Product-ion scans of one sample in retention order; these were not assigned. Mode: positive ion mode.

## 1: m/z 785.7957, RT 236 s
226.1202 = 100, 268.1684 = 78, 367.2370 = 63, 443.3026 = 57, 313.1878 = 48, 227.1032 = 46, 169.0979 = 44, 683.8785 = 41, 340.1925 = 35, 185.1306 = 34, 226.1562 = 33, 679.4192 = 32, 684.3846 = 28, 571.3201 = 25, 480.3184 = 25, 381.2518 = 20, 339.2373 = 20, 115.0898 = 19

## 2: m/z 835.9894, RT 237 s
687.3847 = 100, 687.8859 = 90, 199.1447 = 80, 244.1670 = 68, 226.1199 = 63, 584.3099 = 41, 688.3861 = 40, 171.1503 = 37, 169.1340 = 30, 584.8123 = 28, 682.3719 = 26, 185.1295 = 23, 469.2799 = 22, 211.1445 = 21, 323.1723 = 21, 312.2296 = 20, 682.8724 = 19, 197.1286 = 17

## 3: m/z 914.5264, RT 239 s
914.5236 = 100, 244.1652 = 61, 129.1026 = 49, 582.3629 = 48, 428.2857 = 45, 226.1191 = 30, 339.2024 = 23, 341.2543 = 19, 739.4744 = 19, 507.2229 = 19, 583.3634 = 15, 213.1590 = 14, 357.2130 = 14, 185.1645 = 12, 294.1820 = 11, 845.4224 = 10, 527.3229 = 10, 410.2769 = 10

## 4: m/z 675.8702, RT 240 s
226.1182 = 100, 199.1436 = 87, 227.1027 = 75, 279.1007 = 58, 340.1860 = 53, 171.1482 = 51, 452.2136 = 41, 618.2781 = 33, 169.1332 = 27, 197.1280 = 26, 148.0606 = 26, 422.2396 = 23, 312.2272 = 21, 565.2988 = 21, 409.2797 = 21, 199.1085 = 19, 198.1243 = 18, 217.1371 = 16

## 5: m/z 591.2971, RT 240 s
233.1291 = 100, 336.1551 = 70, 261.1231 = 68, 245.1276 = 46, 136.0751 = 43, 239.1024 = 37, 408.1909 = 34, 217.1335 = 33, 344.1960 = 29, 473.2381 = 27, 507.2584 = 20, 120.0801 = 19, 234.1306 = 14, 479.2628 = 12, 474.2406 = 12, 183.1477 = 11, 246.1304 = 9, 219.1485 = 9

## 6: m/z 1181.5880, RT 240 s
1181.5862 = 100, 336.1548 = 40, 846.4380 = 35, 636.3020 = 26, 546.2915 = 20, 847.4398 = 17, 473.2385 = 13, 408.1917 = 9, 507.2592 = 9, 261.1222 = 8, 637.3047 = 8, 337.1581 = 6, 818.4432 = 6, 547.2937 = 6, 733.3546 = 5, 344.1962 = 5, 675.3345 = 5, 233.1283 = 5

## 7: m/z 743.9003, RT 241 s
268.1292 = 100, 286.1397 = 77, 507.2232 = 43, 226.1187 = 43, 185.0916 = 38, 244.1656 = 36, 582.3605 = 36, 381.2122 = 33, 339.2028 = 27, 371.2285 = 22, 157.0969 = 20, 399.2234 = 20, 245.1284 = 19, 217.1334 = 18, 732.3349 = 17, 269.1318 = 13, 508.2266 = 12, 242.1132 = 12

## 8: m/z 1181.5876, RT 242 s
1181.5872 = 100, 336.1551 = 45, 846.4394 = 37, 636.3017 = 24, 847.4401 = 17, 546.2904 = 17, 473.2430 = 12, 637.3071 = 9, 507.2579 = 9, 337.1572 = 8, 261.1235 = 8, 344.1989 = 7, 608.3054 = 7, 818.4431 = 6, 733.3544 = 6, 408.1900 = 5, 675.3375 = 5, 547.3026 = 5

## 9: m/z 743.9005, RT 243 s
268.1290 = 100, 286.1395 = 71, 226.1189 = 44, 185.0919 = 41, 507.2241 = 40, 244.1660 = 35, 582.3604 = 34, 381.2132 = 31, 339.2029 = 25, 371.2278 = 20, 157.0976 = 18, 399.2240 = 18, 732.3353 = 17, 217.1331 = 16, 245.1286 = 16, 269.1327 = 14, 583.3632 = 13, 508.2268 = 12

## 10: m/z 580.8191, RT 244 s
201.1231 = 100, 116.0711 = 39, 110.0714 = 22, 229.1184 = 21, 494.2365 = 19, 251.1522 = 17, 365.1920 = 14, 223.1548 = 12, 472.2014 = 12, 202.1269 = 10, 358.1609 = 10, 183.1490 = 10, 244.0932 = 10, 211.1445 = 8, 478.2782 = 7, 466.2423 = 7, 183.1133 = 7, 141.1012 = 6

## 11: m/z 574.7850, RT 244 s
244.1293 = 100, 268.1292 = 62, 245.1287 = 50, 286.1382 = 41, 147.0771 = 38, 217.1344 = 38, 507.2240 = 37, 185.0916 = 29, 157.0978 = 20, 120.0805 = 19, 227.1023 = 19, 181.0948 = 15, 213.0858 = 14, 250.1192 = 12, 371.2308 = 12, 226.1181 = 12, 199.1098 = 11, 130.0515 = 11

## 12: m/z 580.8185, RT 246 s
201.1231 = 100, 116.0709 = 42, 110.0714 = 27, 229.1179 = 23, 251.1501 = 15, 472.2031 = 14, 494.2354 = 14, 223.1552 = 12, 365.1931 = 12, 358.1613 = 12, 202.1259 = 11, 244.0929 = 10, 183.1489 = 10, 211.1442 = 7, 466.2392 = 6, 156.1016 = 6, 226.0829 = 6, 478.2768 = 5

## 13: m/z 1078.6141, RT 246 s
679.4140 = 100, 1078.6136 = 92, 792.4972 = 86, 367.2337 = 83, 580.3443 = 79, 268.1651 = 69, 480.3175 = 67, 313.1865 = 50, 793.4996 = 38, 244.1655 = 36, 169.0965 = 34, 680.4183 = 32, 481.2768 = 31, 581.3470 = 23, 381.2479 = 21, 922.0227 = 20, 922.5260 = 19, 481.3176 = 18

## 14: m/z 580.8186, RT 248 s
201.1231 = 100, 116.0706 = 47, 110.0715 = 27, 229.1187 = 24, 251.1499 = 16, 472.2038 = 14, 223.1549 = 13, 494.2352 = 13, 365.1925 = 13, 358.1619 = 12, 244.0927 = 11, 202.1269 = 11, 183.1489 = 11, 211.1442 = 8, 466.2398 = 7, 226.0818 = 6, 156.1017 = 6, 86.0973 = 6

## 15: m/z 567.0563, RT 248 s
129.1011 = 100, 226.1559 = 78, 315.2024 = 67, 169.0976 = 59, 218.1503 = 40, 268.1640 = 34, 226.1192 = 31, 198.1233 = 28, 157.1318 = 25, 211.1425 = 23, 244.1660 = 22, 183.0800 = 19, 185.1287 = 18, 169.1361 = 17, 313.1830 = 17, 534.7733 = 15, 513.7818 = 15, 499.7888 = 14

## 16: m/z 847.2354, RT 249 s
226.1169 = 100, 410.2403 = 91, 677.3943 = 85, 340.1859 = 54, 198.1249 = 54, 227.1067 = 53, 776.4678 = 52, 692.0319 = 49, 339.2021 = 42, 367.2384 = 42, 687.3784 = 41, 268.1643 = 39, 578.3357 = 39, 199.1801 = 39, 282.1795 = 38, 227.1801 = 38, 600.2692 = 36, 679.4016 = 34

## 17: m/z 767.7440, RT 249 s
527.3179 = 100, 133.0605 = 95, 226.1183 = 83, 507.2241 = 79, 244.1655 = 50, 244.0922 = 44, 226.1541 = 39, 294.1817 = 36, 509.3073 = 35, 668.3977 = 34, 339.2053 = 34, 129.1001 = 30, 217.1329 = 30, 216.1299 = 29, 245.1259 = 29, 227.0655 = 28, 555.3120 = 28, 508.2253 = 27

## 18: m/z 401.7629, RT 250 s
251.1501 = 100, 223.1546 = 68, 110.0724 = 50, 364.2332 = 45, 234.1210 = 40, 229.1554 = 38, 178.1340 = 33, 166.0598 = 26, 261.1381 = 19, 245.1255 = 15, 279.1480 = 14, 252.1514 = 14, 183.1497 = 12, 138.0667 = 10, 211.1447 = 10, 350.1970 = 9, 376.1933 = 9, 224.1572 = 9

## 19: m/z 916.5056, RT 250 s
227.1044 = 100, 618.2789 = 91, 679.4125 = 85, 792.4972 = 77, 843.3916 = 76, 340.1869 = 73, 226.1191 = 65, 279.1003 = 56, 580.3425 = 52, 268.1652 = 45, 844.3936 = 42, 452.2163 = 42, 480.3185 = 41, 313.1874 = 41, 367.2360 = 39, 793.5015 = 36, 680.4177 = 29, 619.2840 = 28

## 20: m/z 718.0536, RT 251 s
244.1656 = 100, 226.1184 = 90, 544.7911 = 88, 582.3605 = 81, 507.2228 = 74, 203.1209 = 70, 217.1333 = 62, 545.2930 = 54, 339.2029 = 50, 155.1173 = 45, 197.1282 = 43, 245.1280 = 42, 169.1333 = 32, 129.1021 = 28, 583.3626 = 27, 508.2256 = 23, 310.2115 = 21, 341.1432 = 19

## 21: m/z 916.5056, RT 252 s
618.2792 = 100, 227.1037 = 83, 843.3867 = 77, 679.4153 = 73, 226.1176 = 61, 580.3438 = 54, 313.1884 = 54, 792.5037 = 48, 340.1851 = 45, 367.2311 = 45, 268.1654 = 38, 619.2784 = 34, 680.4160 = 34, 452.2197 = 32, 535.3267 = 31, 793.4955 = 30, 844.3889 = 28, 761.4213 = 26

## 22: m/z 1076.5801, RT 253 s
935.5317 = 100, 244.1652 = 84, 582.3669 = 82, 935.0311 = 72, 936.0283 = 62, 1076.5857 = 52, 978.0469 = 52, 977.5364 = 46, 977.0433 = 45, 1067.0654 = 44, 1067.5743 = 42, 1068.0720 = 40, 129.1003 = 31, 339.2027 = 30, 583.3626 = 29, 311.2002 = 26, 968.0385 = 25, 536.3083 = 24

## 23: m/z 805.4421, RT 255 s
410.2090 = 100, 268.1299 = 62, 286.1400 = 52, 245.1289 = 41, 381.2145 = 40, 217.1339 = 37, 399.2241 = 30, 371.2317 = 23, 313.1568 = 19, 185.0921 = 14, 411.2134 = 11, 363.2025 = 9, 353.2195 = 8, 242.1156 = 8, 181.0981 = 7, 269.1325 = 6, 327.2022 = 6, 133.0610 = 6

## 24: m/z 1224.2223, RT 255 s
1224.2196 = 100, 372.1901 = 71, 1075.6193 = 44, 323.1718 = 34, 1076.1180 = 27, 1075.1149 = 24, 1076.6198 = 19, 226.1196 = 17, 620.3833 = 16, 582.3260 = 16, 373.1903 = 16, 395.2686 = 10, 533.3104 = 9, 583.3314 = 9, 1202.6919 = 8, 1131.6597 = 7, 436.2603 = 7, 211.1439 = 6

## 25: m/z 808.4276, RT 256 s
410.2092 = 100, 268.1309 = 72, 286.1409 = 62, 381.2151 = 43, 245.1297 = 39, 217.1350 = 32, 808.4275 = 32, 399.2247 = 31, 411.2115 = 30, 313.1565 = 21, 371.2307 = 20, 185.0922 = 16, 269.1324 = 11, 353.2175 = 9, 400.2267 = 8, 363.2059 = 7, 246.1326 = 7, 287.1434 = 7

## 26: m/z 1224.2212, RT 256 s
1224.2205 = 100, 372.1894 = 92, 323.1735 = 45, 1075.6193 = 34, 1075.1143 = 32, 1076.1232 = 28, 226.1203 = 21, 620.3809 = 20, 373.1918 = 18, 1076.6169 = 15, 582.3329 = 12, 324.1737 = 11, 395.2716 = 10, 1202.6992 = 9, 227.1203 = 8, 1077.1183 = 7, 873.5553 = 7, 1132.1689 = 7

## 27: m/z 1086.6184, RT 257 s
410.2411 = 100, 636.4105 = 95, 367.2361 = 62, 226.1171 = 50, 480.3234 = 44, 211.1460 = 42, 268.1644 = 39, 282.1822 = 38, 508.3496 = 32, 1072.0615 = 31, 1086.6177 = 28, 183.1497 = 27, 523.3254 = 27, 637.4102 = 24, 324.2273 = 23, 299.2078 = 23, 227.1775 = 22, 395.2616 = 21

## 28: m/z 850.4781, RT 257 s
226.1184 = 100, 739.4722 = 71, 507.2258 = 56, 229.1553 = 49, 339.2034 = 33, 740.4712 = 29, 527.3209 = 25, 245.1273 = 25, 129.1014 = 23, 845.4213 = 23, 792.4435 = 23, 116.0720 = 22, 792.9417 = 22, 198.1229 = 21, 454.2680 = 20, 508.2244 = 20, 341.1441 = 18, 217.1335 = 17

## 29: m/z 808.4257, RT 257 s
410.2081 = 100, 268.1287 = 68, 286.1406 = 56, 245.1287 = 40, 381.2145 = 40, 808.4191 = 33, 399.2230 = 33, 217.1328 = 26, 411.2103 = 24, 371.2289 = 20, 313.1532 = 20, 185.0922 = 18, 363.2011 = 11, 246.1293 = 9, 382.2139 = 9, 157.0973 = 8, 269.1333 = 8, 287.1429 = 8

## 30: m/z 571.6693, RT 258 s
116.0707 = 100, 110.0714 = 73, 226.1572 = 52, 183.1487 = 51, 251.1498 = 48, 364.2361 = 43, 129.1033 = 25, 376.1972 = 25, 211.1427 = 24, 226.1166 = 22, 339.2407 = 19, 365.2369 = 16, 223.1570 = 15, 279.1440 = 14, 227.1059 = 13, 234.1248 = 13, 421.2838 = 13, 324.2307 = 12

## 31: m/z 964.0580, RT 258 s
354.1773 = 100, 414.2349 = 84, 226.1182 = 78, 325.1878 = 44, 185.1287 = 41, 218.1120 = 39, 200.1008 = 38, 201.0885 = 38, 323.1721 = 37, 243.1443 = 31, 453.2473 = 31, 415.2415 = 25, 613.8426 = 25, 298.2127 = 25, 613.3449 = 24, 355.1770 = 24, 889.5251 = 24, 890.5364 = 21

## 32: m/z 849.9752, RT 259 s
739.4724 = 100, 226.1182 = 91, 229.1565 = 81, 507.2238 = 74, 339.2014 = 44, 792.9520 = 38, 740.4715 = 37, 527.3163 = 35, 245.1266 = 34, 732.3333 = 33, 454.2651 = 31, 792.4396 = 31, 845.4166 = 31, 129.1033 = 29, 846.4192 = 29, 779.4522 = 25, 508.2278 = 25, 668.4037 = 23

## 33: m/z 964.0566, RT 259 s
354.1746 = 100, 226.1180 = 94, 414.2341 = 77, 325.1875 = 46, 218.1158 = 45, 453.2455 = 43, 323.1745 = 40, 185.1277 = 34, 243.1456 = 33, 890.0281 = 30, 613.3423 = 29, 889.5414 = 28, 233.1257 = 27, 873.5513 = 27, 552.3175 = 26, 905.4854 = 26, 355.1802 = 25, 614.3503 = 23

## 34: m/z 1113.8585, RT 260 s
235.1447 = 100, 217.1337 = 76, 1026.1517 = 66, 245.1312 = 61, 1026.4753 = 59, 263.1392 = 55, 944.7693 = 55, 1026.8236 = 43, 360.1924 = 39, 136.0749 = 38, 944.4390 = 35, 1113.8634 = 32, 1025.8223 = 31, 945.1037 = 31, 333.1566 = 28, 279.1311 = 25, 315.1436 = 25, 218.1387 = 22

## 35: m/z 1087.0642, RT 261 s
1087.0647 = 100, 286.1398 = 78, 268.1286 = 72, 381.2139 = 62, 399.2244 = 39, 507.2241 = 31, 371.2286 = 31, 929.4974 = 24, 185.0916 = 20, 887.9649 = 16, 382.2169 = 15, 269.1351 = 14, 363.2010 = 14, 353.2197 = 13, 245.1273 = 12, 887.4620 = 11, 845.4201 = 11, 508.2253 = 11

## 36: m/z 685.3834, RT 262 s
229.1547 = 100, 110.0714 = 16, 217.0817 = 14, 230.1578 = 12, 341.1461 = 11, 251.1504 = 9, 116.0705 = 9, 189.0869 = 8, 183.1496 = 7, 607.3212 = 6, 223.1553 = 6, 573.2508 = 6, 211.1438 = 6, 365.1935 = 6, 357.1743 = 5, 330.1660 = 5, 459.2071 = 5, 226.1166 = 5

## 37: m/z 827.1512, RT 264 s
226.1184 = 100, 410.2396 = 82, 244.1661 = 65, 199.1796 = 63, 584.3076 = 62, 584.8092 = 53, 211.1440 = 52, 776.4692 = 49, 268.1653 = 43, 227.1752 = 41, 677.3952 = 40, 600.2731 = 38, 169.1328 = 37, 340.1866 = 36, 699.3393 = 33, 183.1475 = 32, 282.1830 = 31, 367.2326 = 31

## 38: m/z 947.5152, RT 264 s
507.2223 = 100, 203.1208 = 94, 929.4913 = 93, 226.1197 = 69, 634.3447 = 59, 930.4941 = 51, 231.1158 = 49, 245.1292 = 40, 797.4390 = 37, 508.2227 = 35, 133.0601 = 34, 668.4023 = 33, 634.8494 = 33, 217.1337 = 32, 262.1044 = 30, 310.2137 = 30, 155.1164 = 29, 244.0939 = 28

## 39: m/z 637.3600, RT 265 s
229.1544 = 100, 201.1230 = 33, 230.1574 = 14, 229.1183 = 12, 110.0706 = 10, 472.2043 = 9, 585.2872 = 8, 251.1503 = 7, 358.1596 = 7, 244.0932 = 6, 365.1944 = 6, 223.1544 = 6, 183.1498 = 5, 494.2368 = 4, 607.3190 = 4, 202.1263 = 4, 557.2913 = 3, 461.2841 = 3

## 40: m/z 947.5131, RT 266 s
507.2247 = 100, 929.4887 = 85, 203.1201 = 68, 244.0921 = 67, 226.1186 = 66, 634.3450 = 63, 133.0615 = 63, 508.2274 = 58, 930.4929 = 47, 129.1025 = 44, 339.2033 = 40, 217.1316 = 33, 155.1178 = 33, 392.2009 = 32, 245.1306 = 32, 262.1018 = 31, 635.3498 = 30, 797.4343 = 29

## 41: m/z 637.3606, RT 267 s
229.1547 = 100, 201.1232 = 33, 230.1579 = 16, 110.0710 = 14, 472.2027 = 10, 585.2859 = 9, 229.1215 = 8, 251.1504 = 7, 365.1954 = 6, 358.1613 = 5, 607.3202 = 4, 223.1541 = 4, 244.0941 = 4, 202.1255 = 3, 461.2893 = 3, 557.2919 = 3, 183.1517 = 3, 494.2376 = 3

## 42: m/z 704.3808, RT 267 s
336.1558 = 100, 233.1274 = 67, 245.1281 = 38, 239.1015 = 35, 261.1246 = 32, 473.2384 = 30, 217.1341 = 24, 337.1553 = 22, 199.1811 = 22, 344.1959 = 21, 227.1752 = 16, 136.0760 = 15, 683.3745 = 13, 570.2919 = 12, 234.1313 = 10, 474.2390 = 9, 636.3056 = 8, 183.1490 = 8

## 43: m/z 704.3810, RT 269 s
336.1563 = 100, 233.1282 = 56, 473.2407 = 42, 261.1255 = 36, 239.1033 = 27, 199.1784 = 22, 136.0752 = 21, 217.1333 = 18, 337.1608 = 18, 344.1932 = 17, 227.1731 = 17, 234.1320 = 17, 245.1297 = 15, 683.3682 = 14, 219.1468 = 12, 115.0867 = 9, 229.1117 = 9, 262.1274 = 9

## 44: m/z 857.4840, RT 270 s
226.1176 = 100, 227.1031 = 99, 211.1440 = 72, 452.2858 = 64, 799.4466 = 53, 622.3370 = 45, 183.1496 = 44, 823.3946 = 41, 242.1504 = 41, 622.8384 = 37, 678.8768 = 36, 324.2284 = 30, 735.4234 = 26, 799.9495 = 25, 244.1277 = 25, 623.3340 = 19, 567.3563 = 17, 735.9177 = 17

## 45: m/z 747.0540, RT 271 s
229.1544 = 100, 330.1641 = 14, 226.1178 = 11, 230.1568 = 11, 187.1440 = 9, 215.1380 = 8, 312.1535 = 8, 110.0710 = 7, 251.1498 = 7, 197.1281 = 5, 365.1919 = 5, 494.2330 = 5, 722.3528 = 4, 659.6899 = 4, 357.1724 = 4, 201.1249 = 4, 607.3222 = 4, 461.2838 = 4

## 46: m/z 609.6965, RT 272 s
229.1538 = 100, 110.0711 = 41, 226.1536 = 28, 183.1487 = 14, 452.3232 = 13, 339.2393 = 12, 244.1664 = 9, 129.1015 = 8, 607.3151 = 8, 251.1483 = 8, 230.1595 = 7, 270.1852 = 6, 507.2274 = 5, 223.1572 = 5, 217.1309 = 4, 279.1519 = 4, 443.2578 = 4, 453.3195 = 4

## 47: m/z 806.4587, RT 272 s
226.1187 = 100, 227.1022 = 93, 571.8150 = 85, 452.2851 = 81, 183.1482 = 78, 242.1491 = 71, 628.3531 = 65, 722.3481 = 63, 572.3134 = 63, 201.1235 = 50, 211.1423 = 45, 116.0695 = 43, 723.3458 = 40, 585.2845 = 33, 472.2056 = 32, 694.3552 = 29, 628.8588 = 29, 101.0703 = 28

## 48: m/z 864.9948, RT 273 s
470.2961 = 100, 260.1609 = 89, 336.1546 = 74, 147.0774 = 53, 211.1453 = 42, 324.2289 = 36, 864.9881 = 32, 183.1489 = 31, 471.3026 = 30, 233.1268 = 27, 735.4188 = 25, 261.1219 = 24, 337.1602 = 23, 473.2366 = 22, 330.1694 = 22, 792.4664 = 21, 630.3559 = 21, 622.3829 = 19

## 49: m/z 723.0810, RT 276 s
229.1553 = 100, 341.1464 = 31, 226.1174 = 15, 110.0718 = 13, 454.2258 = 11, 183.1502 = 10, 227.1033 = 9, 230.1604 = 9, 226.1568 = 9, 101.0708 = 8, 339.2051 = 7, 637.8567 = 7, 251.1485 = 7, 694.8932 = 6, 185.0903 = 5, 339.2396 = 4, 211.1466 = 4, 694.4029 = 4

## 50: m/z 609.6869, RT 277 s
116.0700 = 100, 226.1191 = 75, 227.1027 = 65, 187.1439 = 56, 183.1493 = 53, 211.1444 = 45, 110.0714 = 39, 330.1689 = 31, 215.1385 = 29, 312.1575 = 29, 86.0980 = 27, 251.1512 = 25, 152.1050 = 22, 201.1227 = 21, 197.1286 = 20, 184.1532 = 18, 242.1513 = 16, 324.2279 = 16

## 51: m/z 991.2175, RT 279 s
991.2162 = 100, 211.1449 = 49, 326.2079 = 45, 226.1184 = 36, 527.3192 = 35, 507.2239 = 34, 312.1909 = 30, 883.1575 = 25, 294.1842 = 24, 199.1089 = 24, 953.1849 = 20, 528.3236 = 19, 399.2213 = 19, 110.0709 = 18, 183.1509 = 18, 509.3164 = 16, 439.2978 = 14, 286.1357 = 14

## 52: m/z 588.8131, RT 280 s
120.0803 = 100, 226.1172 = 66, 226.1584 = 27, 235.1061 = 25, 198.1265 = 21, 229.1525 = 15, 129.1018 = 13, 339.2070 = 12, 341.1413 = 12, 217.0961 = 12, 214.1598 = 11, 191.1150 = 10, 217.1345 = 10, 103.0576 = 9, 110.0693 = 8, 371.2401 = 7, 542.7662 = 7, 245.1214 = 6

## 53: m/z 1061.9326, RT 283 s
1061.9318 = 100, 428.2852 = 64, 129.1026 = 61, 211.1440 = 53, 326.2068 = 44, 507.2220 = 28, 341.2547 = 26, 739.4724 = 24, 226.1189 = 20, 185.1657 = 18, 410.2742 = 17, 183.1488 = 17, 970.0568 = 16, 740.4699 = 16, 527.3169 = 15, 357.2130 = 14, 213.1578 = 13, 429.2895 = 13

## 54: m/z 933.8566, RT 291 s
226.1181 = 100, 227.1039 = 81, 242.1519 = 46, 267.1464 = 42, 211.1443 = 41, 339.2042 = 38, 748.3568 = 34, 116.0717 = 30, 410.1733 = 27, 110.0714 = 27, 635.2809 = 25, 183.1497 = 25, 324.2322 = 25, 129.1054 = 24, 815.4425 = 22, 120.0802 = 21, 245.1336 = 20, 452.2873 = 20

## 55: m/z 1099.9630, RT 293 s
229.1537 = 100, 129.1030 = 53, 1099.9563 = 50, 428.2876 = 28, 439.2954 = 26, 739.4782 = 22, 341.2556 = 19, 507.2249 = 19, 740.4654 = 14, 1026.5923 = 13, 230.1586 = 12, 185.1634 = 12, 171.1121 = 11, 399.2285 = 10, 213.1625 = 10, 381.2110 = 10, 286.1387 = 9, 312.1980 = 9

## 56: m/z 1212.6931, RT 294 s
129.1007 = 100, 1212.6951 = 93, 428.2831 = 62, 739.4669 = 45, 227.0976 = 43, 185.1615 = 43, 567.3452 = 40, 507.2177 = 36, 226.1200 = 33, 244.1292 = 28, 452.2880 = 27, 740.4710 = 25, 341.2542 = 25, 662.4266 = 18, 242.1481 = 18, 1174.6646 = 17, 1174.3341 = 17, 527.3251 = 17

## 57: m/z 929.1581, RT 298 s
229.1543 = 100, 230.1566 = 24, 226.1183 = 19, 110.0717 = 15, 857.1216 = 9, 339.2060 = 9, 439.2933 = 7, 226.1502 = 7, 183.1482 = 7, 309.1573 = 7, 211.1418 = 7, 488.1873 = 7, 393.1863 = 6, 341.1477 = 6, 847.4470 = 6, 807.9422 = 6, 912.0381 = 6, 846.7784 = 6

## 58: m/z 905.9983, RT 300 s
229.1543 = 100, 507.2240 = 29, 203.1214 = 23, 226.1193 = 19, 245.1273 = 14, 217.1331 = 13, 230.1579 = 12, 853.4697 = 11, 853.8030 = 11, 129.1020 = 10, 110.0730 = 9, 197.1279 = 9, 226.1535 = 8, 155.1184 = 8, 439.2925 = 8, 183.1508 = 8, 339.1994 = 7, 268.1266 = 7

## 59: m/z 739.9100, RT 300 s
229.1549 = 100, 268.1284 = 43, 286.1416 = 39, 185.0923 = 21, 507.2234 = 21, 381.2121 = 19, 371.2279 = 15, 226.1216 = 15, 110.0708 = 13, 399.2244 = 13, 226.1512 = 12, 269.1337 = 10, 217.1329 = 9, 245.1298 = 9, 287.1455 = 9, 251.1513 = 8, 129.1019 = 8, 157.1002 = 7

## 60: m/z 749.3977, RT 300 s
268.1273 = 100, 229.1566 = 83, 217.1326 = 81, 286.1412 = 59, 185.0908 = 42, 507.2226 = 39, 226.1201 = 38, 157.0977 = 35, 245.1261 = 29, 120.0803 = 27, 129.1004 = 25, 181.0975 = 24, 339.2386 = 24, 187.1424 = 22, 218.1353 = 20, 251.1517 = 19, 226.1568 = 18, 199.1026 = 17

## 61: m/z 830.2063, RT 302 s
226.1187 = 100, 268.1281 = 79, 286.1408 = 61, 185.0933 = 39, 181.0928 = 30, 157.0938 = 30, 399.2189 = 23, 381.2133 = 23, 187.1464 = 22, 363.1997 = 22, 371.2249 = 22, 245.1305 = 21, 250.1134 = 21, 217.1350 = 20, 226.1570 = 20, 507.2227 = 20, 211.1435 = 16, 129.0993 = 15

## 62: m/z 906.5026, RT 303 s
229.1538 = 100, 226.1171 = 44, 211.1408 = 40, 203.1211 = 31, 217.1341 = 26, 428.2880 = 23, 183.1534 = 23, 507.2252 = 22, 227.1063 = 21, 197.1274 = 19, 339.1974 = 18, 226.1519 = 17, 242.1847 = 16, 136.0747 = 14, 439.2844 = 14, 116.0701 = 12, 525.3454 = 12, 853.4443 = 11

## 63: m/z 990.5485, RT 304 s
226.1177 = 100, 211.1427 = 78, 183.1503 = 54, 116.0707 = 53, 229.1553 = 44, 507.2268 = 40, 227.1025 = 39, 242.1855 = 39, 339.1995 = 37, 242.1498 = 33, 197.1297 = 30, 624.3665 = 27, 323.1785 = 25, 245.1237 = 23, 354.1712 = 23, 129.1032 = 22, 453.2532 = 21, 226.1592 = 21

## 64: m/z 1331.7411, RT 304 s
345.1769 = 100, 226.1221 = 77, 346.1804 = 36, 780.4197 = 34, 555.3172 = 29, 436.2600 = 29, 781.4310 = 19, 1279.9985 = 16, 512.2763 = 12, 327.1696 = 12, 198.1208 = 12, 310.2182 = 12, 251.1497 = 12, 183.1440 = 11, 268.1697 = 11, 341.2054 = 11, 687.3668 = 11, 1279.6390 = 11

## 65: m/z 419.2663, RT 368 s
265.1315 = 100, 247.1215 = 35, 229.1115 = 28, 266.1348 = 21, 211.0991 = 11, 224.9670 = 10, 283.1400 = 8, 209.0406 = 8, 240.1334 = 7, 379.0694 = 7, 405.1781 = 7, 187.1448 = 7, 156.0761 = 7, 249.1114 = 7, 191.9640 = 6, 269.1260 = 6, 224.9406 = 6, 259.2015 = 6

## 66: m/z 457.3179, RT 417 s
275.1525 = 100, 293.1629 = 40, 257.1414 = 29, 239.1309 = 14, 276.1574 = 10, 311.1715 = 6, 277.1890 = 6, 258.1448 = 6, 294.1657 = 4

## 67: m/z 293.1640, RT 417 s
275.1524 = 100, 293.1618 = 45, 257.1434 = 22, 239.1308 = 12, 276.1540 = 10, 258.1476 = 5, 240.1372 = 4, 104.9985 = 4, 243.8637 = 3, 258.1712 = 3, 131.0028 = 3, 233.1875 = 3, 259.1357 = 3, 154.8630 = 3, 223.0841 = 3, 168.9807 = 3, 257.2002 = 3, 217.0374 = 3

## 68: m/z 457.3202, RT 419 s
275.1526 = 100, 293.1619 = 37, 257.1421 = 23, 239.1316 = 18, 276.1604 = 15, 311.1713 = 9, 294.1642 = 8, 277.1855 = 5, 258.1449 = 3, 240.1413 = 3, 457.3254 = 2

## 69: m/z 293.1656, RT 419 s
275.1527 = 100, 293.1626 = 38, 239.1328 = 30, 257.1458 = 22, 276.1531 = 15, 258.1455 = 12, 240.1398 = 6, 98.0333 = 4, 113.9920 = 4, 257.1823 = 4, 275.3256 = 4, 114.9232 = 4, 196.0900 = 4, 181.0555 = 4, 168.9878 = 4, 266.1082 = 3, 145.8944 = 3, 179.1213 = 3

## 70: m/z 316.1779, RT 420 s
275.1526 = 100, 293.1623 = 50, 257.1481 = 25, 149.0574 = 22, 276.1561 = 18, 258.1398 = 8, 147.0385 = 7, 239.1310 = 7, 134.9505 = 5, 197.9764 = 5, 98.9872 = 5, 194.9774 = 5, 174.0916 = 5, 262.0514 = 5, 160.1014 = 4, 161.0415 = 4, 258.1925 = 4, 260.1015 = 4

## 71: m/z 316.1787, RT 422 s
275.1548 = 100, 257.1423 = 38, 276.1575 = 34, 293.1616 = 30, 149.0589 = 21, 294.1607 = 18, 309.1333 = 11, 239.1338 = 10, 311.1748 = 9, 235.0647 = 9, 271.0985 = 9, 165.0063 = 7, 238.9038 = 7, 129.9656 = 6, 197.1345 = 6, 275.2046 = 6, 144.0185 = 5, 167.0871 = 5

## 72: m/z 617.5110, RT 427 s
540.0076 = 100, 617.5115 = 81, 558.0168 = 45, 477.9845 = 40, 303.1852 = 28, 602.0236 = 25, 536.6360 = 24, 332.9554 = 22, 583.6193 = 22, 125.9944 = 21, 414.6789 = 21, 360.0146 = 19, 503.0123 = 19, 258.0319 = 19, 404.1117 = 19, 431.9605 = 19, 545.3391 = 18, 269.0490 = 18

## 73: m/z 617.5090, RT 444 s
540.0048 = 100, 617.5053 = 70, 475.9938 = 44, 477.9885 = 37, 212.8935 = 33, 210.9742 = 32, 259.0001 = 31, 540.0588 = 31, 294.8733 = 29, 475.7972 = 29, 229.9172 = 29, 449.0143 = 29, 415.9696 = 28, 120.9881 = 28, 507.9999 = 28, 558.0162 = 28, 387.0625 = 27, 447.1768 = 27

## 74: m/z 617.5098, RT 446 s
617.5138 = 100, 540.0156 = 81, 477.9945 = 65, 367.2704 = 46, 279.0037 = 39, 414.9894 = 39, 394.9173 = 37, 512.7908 = 37, 393.9926 = 35, 375.0936 = 35, 472.0667 = 34, 270.0000 = 33, 303.3067 = 33, 442.1326 = 32, 551.3230 = 32, 518.1360 = 31, 313.2183 = 30, 353.9634 = 29

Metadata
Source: Homo sapiens
Mass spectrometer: maXis
Study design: Untargeted LC-MS/MS metabolomics of human breast milk samples from healthy donors, extracted with methanol-water and run in plates alongside solvent blanks. The deposit is a sample collection without an intervention or group comparison.
Run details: material: breast milk; extract: methanol-water (4:1); method: positive ESI, C18 RP-UPLC, maXis Impact, 5 uL injection; clinical group: healthy
